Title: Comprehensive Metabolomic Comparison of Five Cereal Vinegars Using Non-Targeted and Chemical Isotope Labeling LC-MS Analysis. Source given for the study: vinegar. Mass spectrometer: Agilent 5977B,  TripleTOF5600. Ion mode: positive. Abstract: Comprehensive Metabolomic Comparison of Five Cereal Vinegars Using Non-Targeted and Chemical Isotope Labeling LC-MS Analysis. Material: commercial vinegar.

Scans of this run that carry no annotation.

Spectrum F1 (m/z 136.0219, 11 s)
m/z (Th), abundance
136.020, 999
121.089, 54
120.080, 215
119.065, 481
109.009, 256
108.041, 204
93.057, 614
91.053, 279
80.053, 88
79.056, 87
77.037, 473
72.940, 272
65.042, 178
51.025, 105

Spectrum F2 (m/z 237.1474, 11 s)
m/z (Th), abundance
195.913, 155
177.902, 143
165.900, 562
163.040, 303
163.029, 137
153.068, 132
149.906, 522
147.064, 130
133.916, 330
132.914, 191
132.903, 999
131.085, 163
59.055, 192
55.936, 163

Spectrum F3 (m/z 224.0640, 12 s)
m/z (Th), abundance
208.035, 999
207.030, 82
192.001, 649
191.002, 55
190.022, 61
165.982, 204
163.972, 203
162.965, 84
161.949, 73
134.013, 97
133.015, 71
119.998, 48
74.047, 61
73.047, 56

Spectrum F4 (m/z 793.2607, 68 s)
m/z (Th), abundance
661.227, 185
397.145, 322
397.126, 396
265.118, 78
265.095, 999
247.066, 75
229.072, 667
211.062, 212
133.046, 55
115.042, 154
97.032, 73
97.025, 71

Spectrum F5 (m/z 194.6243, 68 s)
m/z (Th), abundance
175.123, 134
169.110, 132
135.043, 706
125.074, 76
116.077, 73
110.073, 283
107.053, 469
91.058, 64
83.064, 231
79.057, 60
77.041, 415
70.068, 999
58.072, 51

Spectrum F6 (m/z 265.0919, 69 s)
m/z (Th), abundance
212.124, 43
182.962, 999
138.975, 349
110.069, 124
108.969, 124
108.960, 107
97.031, 131
86.102, 82
84.089, 353
73.030, 51

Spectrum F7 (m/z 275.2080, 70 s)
m/z (Th), abundance
215.909, 353
198.942, 475
182.961, 878
173.931, 317
154.962, 269
152.991, 862
141.916, 744
140.913, 428
138.964, 340
108.963, 999
95.062, 281
84.962, 620
84.083, 613
71.942, 285

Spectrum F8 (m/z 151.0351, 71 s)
m/z (Th), abundance
110.008, 186
82.013, 74
68.984, 999
66.021, 321

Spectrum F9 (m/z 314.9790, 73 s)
m/z (Th), abundance
308.854, 300
296.843, 187
228.895, 211
224.890, 186
213.914, 374
184.961, 200
182.963, 999
169.925, 342
156.970, 194
139.915, 475
138.973, 219
124.938, 225
108.962, 331
84.959, 370

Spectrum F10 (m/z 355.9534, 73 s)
m/z (Th), abundance
352.820, 253
348.826, 314
319.892, 241
319.870, 361
314.390, 239
310.850, 356
242.872, 367
222.948, 201
210.906, 195
184.951, 183
182.959, 999
160.901, 213
108.968, 421
84.959, 910

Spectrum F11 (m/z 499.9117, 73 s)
m/z (Th), abundance
463.878, 137
440.858, 133
440.804, 999
438.817, 221
422.843, 672
422.825, 761
366.817, 446
348.833, 494
342.876, 196
322.842, 228
222.936, 253
198.938, 477
184.960, 173
182.967, 329

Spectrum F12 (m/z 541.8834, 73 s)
m/z (Th), abundance
491.802, 371
487.835, 555
469.829, 762
464.823, 289
446.768, 496
428.804, 555
422.844, 999
422.824, 517
366.819, 353
366.797, 321
348.823, 626
198.940, 756
182.965, 635
138.971, 356

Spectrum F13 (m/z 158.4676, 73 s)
m/z (Th), abundance
146.924, 402
144.929, 999
102.946, 539
99.937, 531
87.940, 373
84.963, 367
80.969, 359
72.988, 454
71.955, 338
68.979, 413
56.966, 401
55.959, 447
55.947, 695
54.938, 344

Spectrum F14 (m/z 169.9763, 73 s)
m/z (Th), abundance
144.932, 48
110.009, 127
86.994, 234
69.985, 54
68.984, 999
66.021, 145

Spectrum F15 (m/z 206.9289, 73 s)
m/z (Th), abundance
190.919, 150
188.919, 597
164.927, 174
162.926, 324
162.903, 139
161.927, 161
160.930, 482
160.903, 459
144.929, 999
142.923, 476
126.928, 184
84.961, 167
80.971, 147
68.986, 165

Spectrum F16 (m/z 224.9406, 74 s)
m/z (Th), abundance
188.925, 619
188.913, 372
183.963, 760
160.930, 899
144.928, 784
142.921, 875
139.971, 756
138.966, 426
120.951, 486
109.962, 999
108.962, 521
102.944, 608
84.960, 481
68.984, 366

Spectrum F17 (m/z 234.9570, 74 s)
m/z (Th), abundance
204.890, 393
200.904, 284
188.926, 997
180.945, 284
174.879, 279
162.930, 350
160.934, 999
160.918, 427
158.900, 360
144.927, 826
142.923, 779
126.925, 333
84.962, 436
80.972, 238

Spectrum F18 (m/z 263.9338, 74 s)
m/z (Th), abundance
222.898, 542
216.875, 317
204.897, 999
200.904, 420
186.912, 276
182.960, 346
182.900, 273
176.900, 644
173.913, 249
160.910, 884
142.924, 658
136.931, 220
84.960, 608
68.982, 280

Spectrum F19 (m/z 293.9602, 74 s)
m/z (Th), abundance
262.868, 85
234.935, 385
216.919, 60
206.940, 148
188.927, 999
183.906, 59
162.905, 75
160.932, 247
158.898, 57
154.967, 265
144.937, 257
142.923, 257
126.928, 224
108.966, 58

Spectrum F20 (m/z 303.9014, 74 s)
m/z (Th), abundance
282.865, 320
264.867, 349
222.877, 427
204.909, 614
203.929, 544
183.899, 614
182.961, 999
182.900, 580
179.954, 320
159.908, 422
158.899, 751
142.921, 740
118.923, 312
84.961, 856

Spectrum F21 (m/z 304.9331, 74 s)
m/z (Th), abundance
286.904, 559
258.911, 507
258.879, 362
240.898, 999
224.938, 540
224.874, 405
222.893, 919
222.881, 403
216.904, 398
188.923, 660
182.902, 386
160.919, 342
142.924, 446
84.962, 387

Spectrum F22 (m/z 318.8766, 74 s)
m/z (Th), abundance
302.846, 262
262.863, 200
236.934, 534
216.877, 353
210.907, 159
208.908, 158
198.882, 184
190.926, 999
174.877, 299
162.924, 227
146.934, 347
144.921, 197
142.923, 156
118.917, 187

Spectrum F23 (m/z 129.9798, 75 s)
m/z (Th), abundance
102.943, 71
84.082, 999
84.047, 50
70.982, 173
70.068, 41
69.986, 50
67.055, 54
56.052, 276
55.057, 63

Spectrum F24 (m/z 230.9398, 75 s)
m/z (Th), abundance
222.893, 765
222.881, 197
185.918, 240
176.919, 660
171.916, 597
166.956, 699
162.914, 319
145.930, 213
143.928, 211
142.921, 999
127.932, 365
120.953, 898
118.922, 192
102.944, 961

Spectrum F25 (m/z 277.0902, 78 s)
m/z (Th), abundance
277.087, 999
166.082, 13
160.032, 39
157.043, 19
150.987, 25
140.067, 222
119.997, 39
118.090, 11
96.921, 105
96.081, 10
70.067, 13

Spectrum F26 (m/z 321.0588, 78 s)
m/z (Th), abundance
321.057, 390
205.071, 234
204.139, 233
204.096, 233
203.044, 699
141.081, 388
141.069, 194
140.069, 999
136.927, 255
118.926, 178
118.087, 385
112.895, 781
96.077, 214
82.946, 198

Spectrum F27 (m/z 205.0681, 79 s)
m/z (Th), abundance
130.053, 432
128.066, 143
118.092, 618
111.099, 999
99.088, 126
96.065, 495
72.084, 644
68.050, 104
58.067, 193
55.057, 844

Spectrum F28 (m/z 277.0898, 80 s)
m/z (Th), abundance
277.088, 999
241.128, 22
213.080, 48
168.068, 30
160.130, 119
160.106, 24
142.103, 22
132.119, 22
132.102, 22
118.086, 435
84.046, 30
72.081, 20
70.070, 47
58.070, 55

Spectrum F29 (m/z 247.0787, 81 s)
m/z (Th), abundance
247.077, 95
130.098, 314
118.087, 999
112.088, 197
72.083, 55
70.067, 565
59.076, 96
58.068, 133

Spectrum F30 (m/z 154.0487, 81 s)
m/z (Th), abundance
154.050, 999
136.038, 167
110.060, 61
109.053, 590
108.046, 168
96.046, 317
95.063, 91
95.038, 51
81.057, 69
81.034, 90
80.051, 637
78.038, 47
68.053, 49
53.042, 87

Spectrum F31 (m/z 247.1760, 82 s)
m/z (Th), abundance
130.098, 342
118.087, 999
112.087, 233
72.083, 145
70.067, 563
59.076, 88
58.068, 125
55.057, 50

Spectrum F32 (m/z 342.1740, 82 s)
m/z (Th), abundance
324.113, 91
306.119, 49
245.117, 214
245.105, 52
210.090, 66
210.062, 108
192.047, 70
168.065, 59
164.055, 115
135.031, 115
118.087, 864
72.083, 999
70.067, 84
55.057, 132

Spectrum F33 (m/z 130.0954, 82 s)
m/z (Th), abundance
84.082, 457
84.043, 46
70.067, 999
68.051, 74
67.056, 44
56.053, 307
55.057, 40

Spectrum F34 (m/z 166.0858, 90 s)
m/z (Th), abundance
166.084, 739
148.074, 114
133.053, 80
123.067, 107
122.060, 500
121.093, 56
121.060, 54
120.080, 136
109.051, 57
96.045, 999
95.037, 99
78.035, 113
77.041, 55
68.051, 114

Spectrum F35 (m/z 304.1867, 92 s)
m/z (Th), abundance
286.134, 59
244.060, 83
212.055, 43
205.118, 81
199.144, 122
187.107, 66
171.149, 557
162.101, 57
72.082, 999
55.057, 190

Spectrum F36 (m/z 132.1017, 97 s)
m/z (Th), abundance
86.098, 646
73.067, 75
70.068, 129
69.072, 681
67.058, 66
59.052, 41
58.068, 223
57.061, 630
57.024, 53
56.053, 999
55.058, 153
55.021, 52
53.042, 51

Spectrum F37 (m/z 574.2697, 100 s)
m/z (Th), abundance
574.272, 88
443.196, 43
443.176, 57
425.191, 104
425.156, 64
396.193, 64
328.129, 43
215.137, 48
203.104, 89
132.102, 999
116.068, 48
86.098, 448

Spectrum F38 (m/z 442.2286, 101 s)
m/z (Th), abundance
442.229, 118
424.195, 53
310.137, 47
217.131, 43
216.124, 99
215.143, 43
209.099, 42
194.083, 48
190.109, 112
144.101, 138
132.101, 999
116.069, 54
86.097, 726
70.067, 48

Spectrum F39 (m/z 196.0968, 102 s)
m/z (Th), abundance
196.096, 999
181.070, 98
178.087, 288
150.091, 202
136.096, 81
136.076, 492
134.060, 193
122.061, 192
112.040, 86
110.062, 162
108.045, 270
81.035, 92
80.050, 145
77.039, 127

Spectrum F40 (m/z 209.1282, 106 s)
m/z (Th), abundance
209.127, 999
165.136, 31
164.130, 90
163.124, 396
150.115, 144
149.107, 278
149.078, 43
148.099, 31
147.091, 57
135.092, 157
134.055, 33
123.092, 84
122.085, 41
109.075, 38

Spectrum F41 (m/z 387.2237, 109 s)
m/z (Th), abundance
387.220, 48
369.201, 46
369.152, 46
272.132, 53
231.094, 89
215.128, 77
187.139, 82
187.108, 151
173.091, 999
164.983, 47
142.125, 112
130.087, 57
86.096, 138
70.068, 394

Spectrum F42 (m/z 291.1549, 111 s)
m/z (Th), abundance
273.140, 132
245.148, 314
245.096, 136
201.117, 159
188.147, 380
187.142, 185
185.066, 99
174.114, 111
146.080, 508
100.076, 999
87.099, 111
86.098, 156
82.067, 238
72.083, 178

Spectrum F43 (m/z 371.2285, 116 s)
m/z (Th), abundance
355.070, 100
281.054, 43
267.002, 269
265.021, 41
250.966, 164
173.092, 999
171.146, 172
73.049, 100
72.083, 215
70.067, 367

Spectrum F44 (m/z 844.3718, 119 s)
m/z (Th), abundance
618.228, 63
453.198, 893
392.181, 471
227.102, 999
166.086, 306
120.081, 45

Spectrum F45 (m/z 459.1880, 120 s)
m/z (Th), abundance
233.094, 987
232.094, 136
216.073, 45
215.068, 47
198.062, 66
187.086, 999
165.071, 52
164.070, 66
158.060, 176
147.061, 46
130.065, 44
122.059, 47

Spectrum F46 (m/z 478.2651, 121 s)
m/z (Th), abundance
460.176, 635
460.160, 276
313.188, 296
252.133, 529
252.116, 286
251.105, 245
247.115, 243
233.094, 433
232.094, 999
166.085, 645
164.069, 264
150.054, 237
147.101, 749
120.081, 803

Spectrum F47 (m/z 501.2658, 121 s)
m/z (Th), abundance
306.183, 71
275.157, 999
275.100, 92
229.157, 57
225.160, 46
187.107, 44
186.129, 42
185.129, 102
178.088, 43
158.134, 62
157.130, 98
130.086, 652
84.081, 58

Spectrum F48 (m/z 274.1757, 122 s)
m/z (Th), abundance
243.092, 91
242.079, 123
225.071, 47
214.080, 57
202.100, 48
198.090, 43
185.130, 99
180.082, 44
166.063, 62
161.091, 88
157.132, 527
86.097, 999
72.083, 79
69.071, 60

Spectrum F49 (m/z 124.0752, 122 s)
m/z (Th), abundance
124.073, 811
108.043, 78
96.080, 132
95.073, 55
94.064, 226
81.056, 342
80.050, 999
79.058, 79
78.035, 147
77.038, 177
68.013, 97
53.040, 116
52.021, 61
50.019, 105

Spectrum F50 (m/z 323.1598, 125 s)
m/z (Th), abundance
323.160, 320
259.138, 64
178.086, 999
176.070, 190
163.063, 54
161.059, 636
160.076, 117
143.048, 161
133.064, 87
132.079, 70
120.080, 71
115.056, 147

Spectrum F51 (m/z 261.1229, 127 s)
m/z (Th), abundance
261.122, 374
243.110, 55
215.074, 69
166.084, 999
147.087, 43
124.040, 223
112.039, 312
94.031, 157
68.051, 83
55.059, 105

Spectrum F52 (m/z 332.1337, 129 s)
m/z (Th), abundance
314.213, 62
233.151, 121
215.137, 101
213.160, 252
185.165, 827
86.098, 999
72.083, 616
69.072, 93
55.057, 115

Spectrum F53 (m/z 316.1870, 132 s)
m/z (Th), abundance
316.188, 210
219.135, 273
203.102, 158
201.129, 64
199.106, 202
184.092, 88
173.127, 271
171.113, 248
166.086, 77
116.070, 411
86.099, 177
74.062, 85
72.083, 75
70.067, 999

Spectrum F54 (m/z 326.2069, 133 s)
m/z (Th), abundance
308.108, 41
213.124, 999
211.147, 250
183.149, 224
126.055, 49
116.070, 180
98.062, 56
86.099, 167
70.067, 865

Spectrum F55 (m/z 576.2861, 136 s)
m/z (Th), abundance
253.127, 65
247.116, 45
246.148, 46
219.134, 999
201.126, 70
183.112, 45
173.128, 258
148.059, 54
132.102, 202
86.098, 63
60.046, 60

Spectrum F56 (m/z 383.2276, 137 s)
m/z (Th), abundance
365.219, 270
365.174, 328
337.129, 260
295.019, 417
271.175, 666
254.152, 999
253.166, 883
238.106, 218
231.089, 215
213.122, 619
195.108, 493
153.109, 225
85.067, 233
70.068, 381

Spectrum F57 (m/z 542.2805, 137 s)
m/z (Th), abundance
542.277, 448
524.233, 206
524.175, 118
324.165, 139
324.149, 381
219.134, 999
209.092, 694
201.124, 364
181.095, 696
173.131, 531
132.099, 279
116.071, 558
86.099, 119
70.068, 284

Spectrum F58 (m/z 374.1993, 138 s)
m/z (Th), abundance
259.127, 94
239.173, 284
236.030, 105
231.133, 204
224.141, 105
223.144, 999
181.063, 86
151.119, 79
150.117, 61
144.069, 63
132.067, 176
126.089, 74
116.071, 89
86.062, 108

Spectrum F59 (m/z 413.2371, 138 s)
m/z (Th), abundance
413.231, 999
395.172, 64
395.116, 80
326.200, 80
316.184, 229
308.185, 71
219.129, 63
213.122, 88
211.149, 203
195.110, 65
183.149, 377
167.115, 68
86.097, 100
70.067, 357

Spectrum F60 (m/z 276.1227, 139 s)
m/z (Th), abundance
276.122, 232
219.133, 66
212.072, 48
194.082, 227
173.128, 58
132.102, 99
127.039, 108
109.029, 129
99.057, 79
86.098, 178
81.035, 999
69.047, 58
60.047, 104
53.042, 121
